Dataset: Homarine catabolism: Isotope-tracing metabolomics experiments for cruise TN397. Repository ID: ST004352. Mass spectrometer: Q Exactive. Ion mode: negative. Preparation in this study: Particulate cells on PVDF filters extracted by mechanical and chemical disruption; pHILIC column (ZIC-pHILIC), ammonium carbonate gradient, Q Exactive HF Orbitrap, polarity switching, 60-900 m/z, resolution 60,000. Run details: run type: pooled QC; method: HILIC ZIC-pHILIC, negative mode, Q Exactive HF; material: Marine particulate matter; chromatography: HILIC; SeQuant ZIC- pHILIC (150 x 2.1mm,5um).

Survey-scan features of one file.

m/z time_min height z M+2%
82.960 3.85 6.1e4 - -
95.979 3.87 3.6e5 - -
227.105 3.87 5.2e4 - -
61.036 3.88 7.0e4 - -
152.038 3.90 6.3e4 - -
211.097 3.91 1.4e5 - -
129.018 3.91 1.3e5 - -
215.093 3.91 1.0e5 - -
189.089 3.91 5.5e4 - -
163.076 3.91 5.2e4 - -
244.131 3.91 5.2e4 - -
110.071 3.91 5.0e4 - -
61.009 3.91 4.7e4 - -
179.093 3.91 4.4e4 - -
99.008 3.91 4.3e4 - -
207.066 3.93 4.4e5 1 -
137.940 3.93 3.3e5 - -
229.084 3.93 5.1e4 - -
132.019 3.93 5.0e4 - -
137.054 3.93 4.5e4 - -
134.046 3.94 1.6e5 - -
199.170 3.94 5.5e4 - -
235.953 3.94 4.8e4 - -
80.024 3.96 7.7e4 - -
83.043 3.96 6.7e4 - -
175.098 3.96 4.9e4 - -
148.070 3.96 4.3e4 - -
160.087 3.96 4.2e4 - -
205.073 3.97 5.4e4 - -
61.222 3.97 5.3e4 - -
96.008 3.99 1.1e5 - -
93.020 3.99 5.9e4 - -
243.100 3.99 5.9e4 - -
66.017 4.00 6.0e4 - -
215.009 4.00 5.3e4 - -
103.029 4.02 6.1e4 - -
218.105 4.02 5.4e4 - -
74.993 4.02 4.9e4 - -
78.966 4.03 4.4e4 - -
113.023 4.05 5.4e4 - -
248.767 4.06 1.0e5 - -
249.177 4.06 7.8e4 - -
105.982 4.06 7.0e4 - -
82.048 4.06 4.9e4 - -
124.051 4.08 5.1e5 - -
208.110 4.08 7.8e4 - -
96.044 4.08 6.4e4 - -
61.969 4.08 5.0e4 - -
64.018 4.08 4.9e4 - -
172.957 4.09 1.3e5 - -
128.034 4.09 6.4e4 - -
154.947 4.09 5.2e4 - -
111.019 4.11 2.9e5 - -
83.043 4.13 8.4e4 - -
116.933 4.13 7.7e4 - -
100.003 4.14 7.8e4 - -
115.005 4.16 5.0e4 - -
126.066 4.17 5.9e4 - -
76.987 4.19 3.5e5 - -
189.078 4.20 2.2e5 - -
61.027 4.20 1.0e5 - -
191.093 4.20 9.3e4 - -
137.071 4.20 8.3e4 - -
61.036 4.20 8.3e4 - -
99.055 4.20 7.1e4 - -
211.073 4.20 7.0e4 - -
97.003 4.20 5.6e4 - -
164.057 4.20 5.1e4 - -
197.083 4.20 4.7e4 - -
131.043 4.20 4.3e4 - -
61.005 4.22 1.3e5 - -
78.918 4.22 7.9e4 - -
101.023 4.23 8.6e4 - -
159.030 4.23 5.6e4 - -
61.003 4.25 2.1e5 - -
183.067 4.25 1.0e5 - -
243.100 4.25 7.8e4 - -
152.082 4.25 5.2e4 - -
178.073 4.25 5.1e4 - -
200.057 4.25 4.8e4 - -
179.057 4.26 6.4e4 - -
176.094 4.26 4.4e4 - -
88.039 4.28 4.9e4 - -
62.013 4.29 2.5e5 - -
146.965 4.29 2.1e5 - -
235.954 4.29 7.3e4 - -
62.984 4.32 3.3e5 - -
201.089 4.34 8.0e4 - -
61.115 4.35 3.0e5 - -
214.081 4.35 7.6e4 - -
67.029 4.37 3.1e5 - -
72.992 4.37 1.0e5 - -
154.061 4.37 7.8e4 - -
222.969 4.37 7.0e4 - -
147.067 4.38 5.0e5 - -
150.066 4.38 4.8e5 - -
76.987 4.38 4.3e5 - -
138.066 4.38 3.6e5 - -
108.019 4.38 3.0e5 - -
273.077 4.38 1.5e5 - -
115.050 4.38 9.2e4 - -
139.937 4.38 7.7e4 - -
215.074 4.38 7.4e4 - -
208.110 4.38 7.3e4 - -
139.062 4.38 6.1e4 - -
126.030 4.38 5.6e4 - -
62.984 4.40 3.4e5 - -
196.063 4.40 1.0e5 - -
222.063 4.40 8.2e4 - -
61.961 4.41 2.3e5 - -
107.037 4.41 1.8e5 - -
186.078 4.43 4.0e5 - -
62.013 4.43 1.5e5 - -
155.036 4.43 1.2e5 - -
158.072 4.43 1.0e5 - -
96.976 4.44 3.1e5 - -
293.176 4.44 8.2e4 - -
157.012 4.44 6.2e4 - -
141.001 4.46 6.1e4 - -
61.036 4.47 1.1e5 - -
171.138 4.47 9.1e4 - -
115.006 4.47 5.1e4 - -
238.128 4.49 5.3e4 - -
80.011 4.52 5.0e4 - -
213.089 4.53 1.6e5 - -
185.083 4.53 1.3e5 - -
146.046 4.53 1.2e5 - -
61.027 4.53 1.0e5 - -
143.035 4.53 1.0e5 - -
239.106 4.53 8.8e4 - -
110.024 4.53 7.8e4 - -
105.982 4.53 7.1e4 - -
243.100 4.53 6.7e4 - -
200.057 4.53 6.6e4 - -
151.050 4.53 5.3e4 - -
159.067 4.55 4.5e5 - -
135.055 4.55 2.0e5 - -
190.073 4.55 1.5e5 - -
210.078 4.55 1.1e5 - -
146.054 4.55 1.0e5 - -
96.044 4.55 7.0e4 - -
83.043 4.55 6.5e4 - -
191.057 4.55 5.1e4 - -
88.039 4.55 4.4e4 - -
189.089 4.57 5.4e4 - -
122.035 4.61 5.6e5 - -
116.034 4.61 7.2e4 - -
137.054 4.61 5.6e4 - -
222.970 4.61 5.1e4 - -
89.013 4.63 2.9e5 - -
156.056 4.63 1.4e5 - -
191.093 4.63 1.2e5 - -
100.003 4.63 6.7e4 - -
229.084 4.63 6.2e4 - -
74.993 4.63 5.2e4 - -
106.020 4.63 4.5e4 - -
72.016 4.64 1.1e5 - -
61.027 4.66 9.5e4 - -
68.024 4.66 8.5e4 - -
169.051 4.66 8.2e4 - -
126.030 4.66 7.2e4 - -
116.933 4.66 5.8e4 - -
119.043 4.66 5.1e4 - -
61.011 4.66 5.1e4 - -
80.024 4.67 1.0e5 - -
249.098 4.69 6.2e4 - -
110.071 4.69 6.0e4 - -
221.155 4.69 5.5e4 - -
61.023 4.69 4.8e4 - -
131.061 4.69 4.7e4 - -
91.039 4.70 5.7e4 - -
473.283 4.73 4.3e4 - -
61.017 4.76 5.4e5 - -
148.070 4.76 5.8e4 - -
211.074 4.76 5.7e4 - -
214.080 4.78 7.7e4 - -
114.055 4.78 6.2e4 - -
284.268 4.79 1.3e5 - -
61.005 4.79 8.9e4 - -
101.035 4.79 6.3e4 - -
139.062 4.79 6.0e4 - -
78.966 4.79 4.2e4 - -
104.024 4.81 1.8e5 - -
93.028 4.81 8.9e4 - -
248.766 4.81 7.0e4 - -
66.017 4.81 5.8e4 - -
137.071 4.81 5.7e4 - -
78.918 4.82 7.0e4 - -
157.012 4.82 4.4e4 - -
61.003 4.85 2.0e5 - -
125.071 4.85 9.2e4 - -
179.057 4.85 7.6e4 - -
178.062 4.85 5.9e4 - -
170.047 4.85 5.2e4 - -
108.032 4.85 5.0e4 - -
122.035 4.87 4.6e5 - -
138.066 4.87 3.3e5 - -
93.008 4.87 3.3e5 - -
172.062 4.87 3.1e5 - -
177.078 4.87 2.9e5 - -
